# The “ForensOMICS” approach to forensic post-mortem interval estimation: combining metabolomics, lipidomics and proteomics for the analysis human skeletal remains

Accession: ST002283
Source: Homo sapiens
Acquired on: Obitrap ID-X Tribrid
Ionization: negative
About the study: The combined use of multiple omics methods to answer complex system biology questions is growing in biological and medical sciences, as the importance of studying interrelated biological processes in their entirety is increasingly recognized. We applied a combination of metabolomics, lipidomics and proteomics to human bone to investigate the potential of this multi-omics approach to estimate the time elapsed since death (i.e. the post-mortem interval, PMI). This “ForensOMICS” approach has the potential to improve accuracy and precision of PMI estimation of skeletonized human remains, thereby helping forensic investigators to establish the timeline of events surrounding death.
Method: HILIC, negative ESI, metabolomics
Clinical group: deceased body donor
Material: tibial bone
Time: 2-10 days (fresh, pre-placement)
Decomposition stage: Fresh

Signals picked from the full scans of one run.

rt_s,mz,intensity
136,582.878,5.1e4
136,730.824,3.7e4
136,443.299,3.7e4
136,611.486,3.5e4
136,662.837,3.4e4
136,725.424,3.2e4
136,633.489,3.1e4
136,455.299,3.1e4
137,656.882,5.4e4
137,646.854,3.5e4
137,380.315,3.2e4
138,509.333,5.3e4
138,448.848,3.3e4
138,370.294,3.2e4
138,958.563,3.1e4
139,773.444,4.5e4
139,677.452,5.5e4
139,428.315,5.1e4
139,510.879,5.0e4
139,657.474,4.0e4
139,745.048,3.3e4
139,388.341,3.2e4
140,497.346,5.8e4
140,730.327,5.6e4
140,727.439,3.4e4
140,463.205,1.0e5
140,427.156,8.6e4
140,772.373,7.3e4
140,584.320,6.4e4
140,780.994,5.6e4
140,442.892,5.5e4
140,667.167,4.5e4
140,531.192,4.3e4
140,599.180,3.7e4
141,655.471,1.6e5
141,507.119,1.0e5
141,701.552,4.7e4
141,940.630,4.2e4
141,377.141,1.4e5
141,469.315,5.3e4
141,609.489,5.0e4
141,450.260,4.6e4
141,1049.001,4.1e4
141,463.341,3.2e4
143,457.315,8.4e4
143,523.362,8.2e4
143,391.250,6.8e4
143,394.330,1.0e5
143,530.368,5.4e4
144,733.133,1.5e5
144,669.455,1.1e5
144,598.287,3.8e4
144,723.575,3.6e4
144,535.383,3.2e4
144,659.135,3.1e4
144,460.281,3.1e4
144,750.245,3.1e4
144,480.307,5.9e4
144,530.300,5.3e4
144,880.263,4.5e4
144,682.257,3.5e4
144,506.331,3.4e4
144,666.274,3.2e4
144,455.335,3.2e4
145,744.290,1.3e5
145,769.411,8.2e4
145,812.277,6.8e4
145,740.435,4.7e4
145,695.470,4.0e4
145,557.318,3.0e4
146,815.401,1.1e5
146,592.290,7.2e4
146,657.136,7.1e4
147,634.332,1.2e5
147,443.347,1.1e5
147,493.067,1.0e5
147,568.350,9.3e4
147,416.281,8.8e4
147,959.657,7.7e4
147,875.586,7.1e4
147,798.562,6.3e4
147,452.311,5.2e4
147,379.320,4.7e4
147,660.278,4.3e4
147,451.161,3.4e4
147,419.106,3.1e4
147,702.318,6.4e4
147,874.583,6.3e4
147,388.209,6.3e4
147,560.321,5.1e4
148,697.439,8.3e4
148,575.180,6.8e4
148,439.352,5.4e4
148,361.273,1.2e5
148,916.630,1.1e5
148,433.189,1.0e5
148,802.544,8.7e4
148,663.500,8.7e4
148,507.193,8.4e4
148,664.503,6.2e4
148,467.336,6.1e4
148,569.163,5.2e4
148,471.330,5.1e4
148,637.150,5.1e4
148,612.263,4.4e4
148,520.263,3.8e4
148,779.142,3.8e4
148,530.328,3.3e4
149,600.374,1.1e5
149,618.351,9.5e4
149,679.531,9.2e4
149,422.111,9.0e4
149,497.346,8.9e4
149,557.455,8.5e4
149,463.325,8.0e4
149,643.167,7.9e4
149,501.176,6.9e4
149,889.506,6.6e4
149,949.767,6.5e4
149,711.155,5.9e4
149,421.128,5.8e4
149,1009.585,5.8e4
149,451.341,5.4e4
149,456.250,5.2e4
149,612.389,5.2e4
149,825.436,5.1e4
149,640.377,5.0e4
149,502.326,5.0e4
149,516.276,4.6e4
149,361.162,4.1e4
149,827.567,3.7e4
149,690.391,3.7e4
149,770.306,3.5e4
149,705.138,3.4e4
149,401.162,3.3e4
149,380.064,3.2e4
149,675.444,3.0e4
150,562.248,1.2e5
150,372.115,9.4e4
150,585.489,8.7e4
150,655.468,8.4e4
150,507.440,7.8e4
150,482.331,7.2e4
150,642.375,6.8e4
150,546.279,6.3e4
150,684.423,6.1e4
150,590.361,5.9e4
150,469.350,3.8e4
150,429.172,1.3e5
150,891.521,8.5e4
150,369.083,6.6e4
150,723.458,4.4e4
150,422.130,3.5e4
150,470.128,3.2e4
150,374.112,3.0e4
151,439.282,9.7e4
151,512.175,6.8e4
151,423.329,5.7e4
151,702.162,4.4e4
151,701.162,4.4e4
151,577.394,4.2e4
151,601.196,3.7e4
151,649.371,3.5e4
151,409.255,1.0e5
151,733.560,1.0e5
151,485.346,8.3e4
151,628.383,6.7e4
151,828.563,6.6e4
151,674.607,5.9e4
151,366.086,3.8e4
151,553.033,3.4e4
151,512.365,3.3e4
151,477.242,3.2e4
152,673.541,1.6e5
152,533.455,1.1e5
152,689.515,7.4e4
152,365.224,7.4e4
152,468.341,5.4e4
152,448.145,3.3e4
152,975.783,3.2e4
153,370.242,8.5e4
153,465.221,7.6e4
153,700.622,7.1e4
153,545.163,4.7e4
153,409.289,4.2e4
153,413.325,3.7e4
153,737.170,3.3e4
153,592.320,1.5e5
153,527.287,1.3e5
153,392.279,1.1e5
153,375.255,8.7e4
153,511.362,8.6e4
153,359.260,8.3e4
153,471.157,7.4e4
153,612.298,7.3e4
153,806.622,6.7e4
153,447.310,6.6e4
153,406.344,6.5e4
153,365.130,6.4e4
153,409.342,6.1e4
